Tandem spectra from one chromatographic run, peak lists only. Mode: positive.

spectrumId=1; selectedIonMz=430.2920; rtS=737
m/z,Int.
429.2610,10
430.2931,100
END

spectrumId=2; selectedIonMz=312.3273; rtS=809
m/z,Int.
74.0962,5
312.3272,100
END

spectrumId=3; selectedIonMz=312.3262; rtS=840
m/z,Int.
74.0957,5
140.0500,12
167.0607,29
168.0637,4
185.0715,13
195.0558,12
213.0663,6
312.3269,100
END

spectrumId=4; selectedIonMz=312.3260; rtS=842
m/z,Int.
74.0961,6
140.0495,6
167.0605,11
195.0549,5
213.0657,4
312.3264,100
END

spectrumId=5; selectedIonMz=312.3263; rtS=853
m/z,Int.
74.0965,5
312.3270,100
END

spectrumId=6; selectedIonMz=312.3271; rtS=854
m/z,Int.
74.0964,4
312.3271,100
END

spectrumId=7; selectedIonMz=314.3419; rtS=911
m/z,Int.
74.0963,4
239.2375,14
312.3284,3
314.3422,100
END

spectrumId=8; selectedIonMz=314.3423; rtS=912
m/z,Int.
71.0490,1
74.0964,4
239.2377,28
240.2416,7
312.3268,4
314.3426,100
END

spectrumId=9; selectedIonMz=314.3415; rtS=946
m/z,Int.
74.0969,5
312.3253,5
314.3422,100
END

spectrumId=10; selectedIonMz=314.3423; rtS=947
m/z,Int.
74.0964,5
314.3422,100
END

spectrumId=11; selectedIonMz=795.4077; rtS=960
m/z,Int.
195.0029,22
409.1989,100
410.2026,30
END

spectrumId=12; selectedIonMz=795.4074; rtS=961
m/z,Int.
195.0031,28
409.1984,100
410.2017,28
END

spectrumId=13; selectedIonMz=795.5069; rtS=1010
m/z,Int.
195.0029,28
795.5059,100
END

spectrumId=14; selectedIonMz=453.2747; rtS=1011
m/z,Int.
227.2011,8
453.2748,100
END

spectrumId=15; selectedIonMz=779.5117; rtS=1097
m/z,Int.
86.0964,3
184.0734,11
779.5118,100
END

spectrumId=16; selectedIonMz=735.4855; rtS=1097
m/z,Int.
735.4857,100
END

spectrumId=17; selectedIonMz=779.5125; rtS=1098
m/z,Int.
184.0736,5
779.5126,100
END

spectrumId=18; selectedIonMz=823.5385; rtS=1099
m/z,Int.
821.5186,1
823.5369,100
END

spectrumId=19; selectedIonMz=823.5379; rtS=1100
m/z,Int.
823.5373,100
END

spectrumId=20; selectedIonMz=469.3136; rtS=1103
m/z,Int.
467.2892,14
467.7914,8
469.3134,100
END

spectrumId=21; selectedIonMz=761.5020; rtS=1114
m/z,Int.
226.0846,9
535.4717,20
536.4725,5
761.5002,100
END

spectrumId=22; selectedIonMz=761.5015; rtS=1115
m/z,Int.
70.0650,4
168.0420,6
226.0844,9
226.9533,4
535.4725,21
536.4762,11
761.5008,100
END

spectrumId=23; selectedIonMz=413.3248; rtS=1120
m/z,Int.
81.0702,5
159.1169,4
255.2125,4
395.3676,8
396.3707,4
413.3240,100
END

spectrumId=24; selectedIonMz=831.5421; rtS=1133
m/z,Int.
831.5427,100
END

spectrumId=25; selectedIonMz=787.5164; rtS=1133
m/z,Int.
182.0573,2
240.0986,2
551.5031,1
787.5162,100
END

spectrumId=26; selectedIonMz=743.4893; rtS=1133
m/z,Int.
195.0028,1
603.5332,7
604.5358,2
743.4896,100
END

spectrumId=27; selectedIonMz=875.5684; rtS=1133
m/z,Int.
595.3292,1
875.5676,100
END

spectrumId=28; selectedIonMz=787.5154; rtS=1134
m/z,Int.
182.0575,1
240.0985,1
507.2778,1
787.5161,100
END

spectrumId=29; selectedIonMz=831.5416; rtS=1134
m/z,Int.
551.3041,1
831.5422,100
END

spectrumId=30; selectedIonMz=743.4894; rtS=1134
m/z,Int.
463.2509,1
603.5341,1
604.5380,1
743.4900,100
END

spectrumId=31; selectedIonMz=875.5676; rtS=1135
m/z,Int.
595.3293,1
875.5686,100
END

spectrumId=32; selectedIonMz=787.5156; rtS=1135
m/z,Int.
787.5168,100
END

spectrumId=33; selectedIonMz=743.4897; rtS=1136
m/z,Int.
603.5342,1
743.4904,100
END

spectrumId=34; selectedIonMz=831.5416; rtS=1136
m/z,Int.
551.3027,1
831.5430,100
END

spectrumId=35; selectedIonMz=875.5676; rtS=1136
m/z,Int.
595.3294,1
667.3482,1
875.5684,100
END

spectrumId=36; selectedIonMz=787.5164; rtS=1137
m/z,Int.
507.2774,1
787.5164,100
END

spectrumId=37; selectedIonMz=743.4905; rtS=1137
m/z,Int.
603.5345,1
743.4905,100
END

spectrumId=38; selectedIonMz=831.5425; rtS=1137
m/z,Int.
551.3031,1
831.5421,100
END

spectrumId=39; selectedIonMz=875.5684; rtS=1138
m/z,Int.
595.3289,1
667.3502,1
875.5675,100
END

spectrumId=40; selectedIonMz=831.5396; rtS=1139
m/z,Int.
551.3009,1
623.3239,1
831.5416,100
END

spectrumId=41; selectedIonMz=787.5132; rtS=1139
m/z,Int.
507.2781,1
787.5153,100
END

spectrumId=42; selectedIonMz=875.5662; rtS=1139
m/z,Int.
595.3295,1
667.3481,1
875.5672,100
END

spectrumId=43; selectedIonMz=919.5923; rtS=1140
m/z,Int.
639.3531,1
711.3747,1
787.5200,1
919.5944,100
END

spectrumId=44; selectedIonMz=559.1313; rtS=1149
m/z,Int.
559.1289,34
559.3440,100
END

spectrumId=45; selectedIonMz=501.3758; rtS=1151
m/z,Int.
90.9764,5
158.9644,6
226.9512,12
501.3755,100
END

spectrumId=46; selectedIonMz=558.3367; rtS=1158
m/z,Int.
226.9512,7
307.2623,5
558.3373,100
END

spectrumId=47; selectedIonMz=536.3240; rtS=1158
m/z,Int.
536.3235,100
END

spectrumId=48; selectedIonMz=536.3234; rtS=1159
m/z,Int.
265.9634,3
536.3232,100
END

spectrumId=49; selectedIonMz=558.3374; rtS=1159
m/z,Int.
558.3361,100
END

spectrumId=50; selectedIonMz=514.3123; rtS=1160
m/z,Int.
242.9254,3
514.3107,100
END

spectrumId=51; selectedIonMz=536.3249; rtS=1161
m/z,Int.
265.9638,3
536.3236,100
END

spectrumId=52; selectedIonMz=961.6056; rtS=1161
m/z,Int.
961.6050,100
END

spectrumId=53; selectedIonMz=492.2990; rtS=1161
m/z,Int.
492.2972,100
492.7989,54
END

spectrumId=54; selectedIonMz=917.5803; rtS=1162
m/z,Int.
917.5789,100
END

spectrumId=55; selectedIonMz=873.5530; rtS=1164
m/z,Int.
873.5536,100
END

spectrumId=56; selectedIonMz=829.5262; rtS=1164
m/z,Int.
829.5272,100
END

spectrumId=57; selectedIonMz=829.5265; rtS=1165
m/z,Int.
829.5264,100
END

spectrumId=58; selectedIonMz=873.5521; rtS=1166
m/z,Int.
873.5529,100
END

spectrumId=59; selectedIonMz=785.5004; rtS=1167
m/z,Int.
182.0572,3
184.0732,5
240.0998,4
549.4854,3
785.5012,100
END

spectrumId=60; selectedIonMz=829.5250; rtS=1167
m/z,Int.
829.5255,100
END

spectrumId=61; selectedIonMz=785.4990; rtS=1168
m/z,Int.
182.0570,6
184.0722,7
240.0975,5
785.4996,100
END

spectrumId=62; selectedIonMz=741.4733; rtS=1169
m/z,Int.
164.0076,9
195.0021,4
603.5331,13
604.5334,3
741.4736,100
END

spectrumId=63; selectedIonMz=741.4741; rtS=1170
m/z,Int.
164.0078,10
195.0029,7
599.4973,4
603.5322,16
741.4736,100
END

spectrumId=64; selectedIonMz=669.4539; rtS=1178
m/z,Int.
669.4522,100
END

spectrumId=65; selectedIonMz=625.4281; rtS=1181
m/z,Int.
625.4267,100
END

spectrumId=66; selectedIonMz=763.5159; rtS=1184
m/z,Int.
763.5152,100
END

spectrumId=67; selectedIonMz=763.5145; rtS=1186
m/z,Int.
763.5162,100
END

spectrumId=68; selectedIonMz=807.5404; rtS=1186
m/z,Int.
551.3019,1
807.5414,100
END

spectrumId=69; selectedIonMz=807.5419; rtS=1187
m/z,Int.
551.3036,1
807.5416,100
END

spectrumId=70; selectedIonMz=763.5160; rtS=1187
m/z,Int.
507.2744,1
763.5154,100
END

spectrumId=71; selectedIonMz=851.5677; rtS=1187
m/z,Int.
595.3269,1
851.5677,100
END

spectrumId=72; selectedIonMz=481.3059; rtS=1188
m/z,Int.
89.0594,1
133.0845,1
283.2624,4
284.2662,1
481.3044,100
END

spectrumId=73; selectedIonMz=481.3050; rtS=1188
m/z,Int.
89.0596,1
133.0856,1
283.2626,5
284.2665,1
481.3045,100
END

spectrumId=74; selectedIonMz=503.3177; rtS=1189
m/z,Int.
133.0853,1
283.2627,4
284.2659,1
501.3727,1
503.3177,100
END

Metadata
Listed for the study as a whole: Alphaproteobacteria, Gammaproteobacteria, Epsilonproteobacteria, Rubrobacteridae
Mass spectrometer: maXis
Extract: acetone extract of biomass
Method: C18 reversed phase, positive ESI, maXis QToF
Material: bacterial cells
Study: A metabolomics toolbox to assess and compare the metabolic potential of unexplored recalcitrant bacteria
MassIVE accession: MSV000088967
